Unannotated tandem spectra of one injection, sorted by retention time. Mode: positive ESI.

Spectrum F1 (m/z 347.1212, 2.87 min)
347.121 = 100, 303.136 = 1, 175.045 = 1

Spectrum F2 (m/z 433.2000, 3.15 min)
433.206 = 9, 389.180 = 8, 345.154 = 2, 261.133 = 2, 218.110 = 2, 217.107 = 14, 199.096 = 2, 174.084 = 2, 173.081 = 21, 156.073 = 10, 155.070 = 100, 129.055 = 5, 127.075 = 5, 113.060 = 2, 111.044 = 14, 101.060 = 2, 83.050 = 7

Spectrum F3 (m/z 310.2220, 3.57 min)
310.222 = 3, 253.108 = 7, 252.105 = 45, 251.102 = 65, 233.092 = 4, 208.116 = 4, 207.112 = 8, 205.102 = 4, 194.064 = 22, 193.061 = 49, 190.105 = 5, 189.102 = 6, 187.086 = 4, 176.054 = 14, 175.050 = 31, 163.123 = 8, 155.070 = 5, 150.074 = 4, 149.071 = 16, 148.105 = 5, 147.101 = 55, 147.055 = 9, 121.076 = 12, 106.065 = 3, 104.079 = 6, 103.076 = 100, 89.060 = 4, 87.044 = 3

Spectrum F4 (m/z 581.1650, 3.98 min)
581.167 = 15, 362.120 = 11, 361.116 = 56, 317.090 = 5, 291.075 = 5, 274.067 = 3, 273.064 = 23, 259.107 = 10, 255.053 = 6, 252.083 = 10, 251.080 = 100, 231.113 = 2, 219.076 = 2, 217.107 = 4, 207.054 = 5, 193.097 = 2, 181.038 = 6, 173.081 = 3, 163.028 = 25, 155.070 = 14, 145.017 = 4, 111.044 = 3, 103.076 = 2

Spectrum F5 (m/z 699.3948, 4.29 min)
699.398 = 10, 654.342 = 4, 653.337 = 6, 478.236 = 4, 477.233 = 5, 434.210 = 5, 433.206 = 6, 390.184 = 6, 389.180 = 8, 262.136 = 5, 261.133 = 11, 218.110 = 9, 217.107 = 25, 199.096 = 4, 174.084 = 10, 173.081 = 36, 157.075 = 6, 156.073 = 29, 155.070 = 100, 137.060 = 7, 133.086 = 11, 129.055 = 6, 127.075 = 5, 112.047 = 3, 111.044 = 18, 90.063 = 3, 89.060 = 24, 83.050 = 7

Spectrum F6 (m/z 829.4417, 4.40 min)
521.259 = 2, 477.232 = 5, 433.206 = 7, 389.180 = 9, 345.154 = 2, 305.159 = 3, 261.133 = 13, 218.110 = 3, 217.107 = 26, 199.096 = 6, 181.086 = 5, 177.112 = 3, 174.084 = 3, 173.081 = 38, 156.073 = 9, 155.070 = 100, 137.060 = 9, 133.086 = 14, 129.055 = 6, 127.075 = 5, 113.060 = 3, 111.044 = 17, 109.065 = 4, 101.060 = 3, 89.060 = 29, 87.045 = 5, 83.050 = 7, 81.070 = 2

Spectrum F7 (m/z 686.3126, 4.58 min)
670.289 = 11, 669.286 = 24, 477.232 = 9, 435.175 = 9, 434.210 = 4, 433.206 = 13, 390.184 = 6, 389.180 = 24, 325.139 = 6, 281.113 = 10, 263.102 = 7, 261.133 = 20, 237.087 = 9, 220.079 = 9, 219.076 = 73, 218.110 = 6, 217.107 = 49, 201.065 = 4, 199.096 = 4, 173.081 = 42, 156.073 = 10, 155.070 = 100, 129.055 = 5, 127.075 = 4, 111.044 = 16, 107.070 = 5, 89.060 = 4, 83.050 = 5

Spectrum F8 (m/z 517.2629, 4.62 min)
517.265 = 34, 499.254 = 6, 473.237 = 6, 289.036 = 12, 261.133 = 8, 251.080 = 6, 239.127 = 12, 221.117 = 5, 217.107 = 30, 195.101 = 9, 193.122 = 5, 177.091 = 13, 173.081 = 35, 156.073 = 9, 155.070 = 100, 150.099 = 7, 149.096 = 48, 147.101 = 7, 133.086 = 16, 131.085 = 8, 129.055 = 7, 127.076 = 5, 121.101 = 11, 111.044 = 33, 103.076 = 22, 102.092 = 8, 89.060 = 28, 83.050 = 8

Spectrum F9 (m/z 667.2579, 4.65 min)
667.258 = 100, 623.269 = 1, 519.192 = 2, 493.215 = 2, 477.233 = 1, 435.175 = 1, 433.206 = 3, 389.180 = 4, 345.153 = 1, 325.139 = 1, 281.113 = 2, 263.103 = 1, 261.133 = 3, 237.087 = 2, 225.042 = 4, 219.076 = 13, 217.107 = 10, 200.237 = 2, 173.081 = 8, 155.070 = 19, 147.101 = 1, 133.088 = 1, 129.055 = 1, 127.077 = 1, 111.044 = 4, 103.076 = 4, 89.060 = 2, 83.050 = 1

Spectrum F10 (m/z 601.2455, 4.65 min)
601.249 = 9, 435.176 = 15, 409.198 = 7, 391.149 = 6, 367.140 = 6, 365.170 = 12, 321.144 = 20, 303.134 = 7, 261.133 = 23, 259.107 = 14, 237.087 = 7, 220.079 = 11, 219.076 = 91, 217.107 = 26, 194.101 = 8, 193.097 = 60, 175.089 = 14, 175.053 = 8, 173.081 = 30, 167.081 = 7, 156.076 = 9, 155.070 = 100, 149.073 = 38, 129.055 = 6, 123.092 = 5, 111.044 = 17, 103.076 = 14, 89.060 = 10

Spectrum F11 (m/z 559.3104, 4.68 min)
442.216 = 3, 441.213 = 8, 360.137 = 9, 359.134 = 40, 315.144 = 5, 297.134 = 2, 249.160 = 2, 168.085 = 9, 167.081 = 100, 149.071 = 18, 123.092 = 15, 83.086 = 6

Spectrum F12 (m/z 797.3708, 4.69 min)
797.367 = 11, 519.234 = 4, 475.207 = 5, 433.206 = 7, 389.179 = 4, 365.170 = 5, 303.133 = 11, 285.122 = 5, 260.110 = 6, 259.107 = 40, 241.096 = 7, 231.113 = 12, 218.110 = 4, 217.107 = 22, 215.118 = 3, 213.102 = 7, 193.097 = 16, 175.087 = 5, 175.050 = 7, 174.084 = 4, 173.081 = 28, 156.073 = 12, 155.070 = 100, 149.071 = 9, 129.055 = 6, 127.075 = 4, 111.044 = 21, 83.050 = 7

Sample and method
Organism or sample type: Homo sapiens
Acquired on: Q Exactive
Study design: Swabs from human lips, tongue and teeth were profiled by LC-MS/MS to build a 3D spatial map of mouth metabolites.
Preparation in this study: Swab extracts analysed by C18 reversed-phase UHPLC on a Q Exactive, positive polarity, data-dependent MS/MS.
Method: C18 RP-UHPLC, Q Exactive, positive mode
Material: mouth swab
Data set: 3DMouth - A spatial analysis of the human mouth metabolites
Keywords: Human, Swab, Mouth, Teeth
